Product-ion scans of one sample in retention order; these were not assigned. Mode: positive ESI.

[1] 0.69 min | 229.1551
strong (>30%): 229.1583
medium (5-30%): 110.0707 114.9711 116.0729 158.0265 163.0330 171.0218 186.9548 205.0106 205.1214

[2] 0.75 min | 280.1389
strong (>30%): 116.0704 136.0759
medium (5-30%): 84.0420 119.0483 137.0788 150.0587 262.1092 280.1369
weak (<5%): 114.0549 117.0730

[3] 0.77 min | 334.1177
strong (>30%): 149.0606
medium (5-30%): 123.0568 150.0628 160.9910 175.0934 182.0186 192.1026 243.0642 253.0696 315.1024

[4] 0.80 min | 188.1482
strong (>30%): 86.0959 128.1064 145.1336
medium (5-30%): 146.1395 169.1320 188.1487
weak (<5%): 145.0925 170.1378 181.9523 183.9441

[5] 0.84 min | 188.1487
strong (>30%): 86.0946 128.1063 145.1345
medium (5-30%): 146.1391 170.0667 188.1487
weak (<5%): 147.9166 163.9403 169.1319 176.9882

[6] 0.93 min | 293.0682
strong (>30%): 138.0260 202.0418
medium (5-30%): 119.0502 121.0640 129.0227 132.0872 189.0578 203.0459 211.0363 243.0451

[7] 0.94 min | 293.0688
strong (>30%): 202.0401
medium (5-30%): 121.0644 129.0217 138.0298 189.0484 193.0210 211.0384 243.0472 257.0346 275.0488

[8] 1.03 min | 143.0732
strong (>30%): 98.0627 98.9939 109.0260 113.9623 114.0339 117.0592 120.9794 131.0247 131.9740 143.0725

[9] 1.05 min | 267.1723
strong (>30%): 137.0582 250.1428 267.1748
medium (5-30%): 105.0332 125.0341 166.0898 179.0727 193.0181 251.1602 257.0312

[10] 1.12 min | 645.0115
strong (>30%): 290.9151 367.0237 427.8985 493.5349 532.9674 571.3802 645.0128
medium (5-30%): 320.8513 396.0252 411.9687

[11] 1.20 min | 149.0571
strong (>30%): 149.0600
medium (5-30%): 105.0318 122.0198 129.9528 132.0025 132.9696 147.0112
weak (<5%): 113.0618 130.9662

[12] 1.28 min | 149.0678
strong (>30%): 97.0235 97.9929 105.0328 107.0202 122.0211 130.0501 133.0335 138.0411

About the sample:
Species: Homo sapiens
Mass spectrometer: impact
Preparation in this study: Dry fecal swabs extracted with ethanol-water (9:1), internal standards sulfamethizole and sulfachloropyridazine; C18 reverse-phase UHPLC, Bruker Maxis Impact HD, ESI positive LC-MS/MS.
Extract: ethanol-water (9:1)
Method: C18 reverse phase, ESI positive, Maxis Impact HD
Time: day 6
Clinical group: healthy
Material: feces
Title: Malawi Legume Study
Accession: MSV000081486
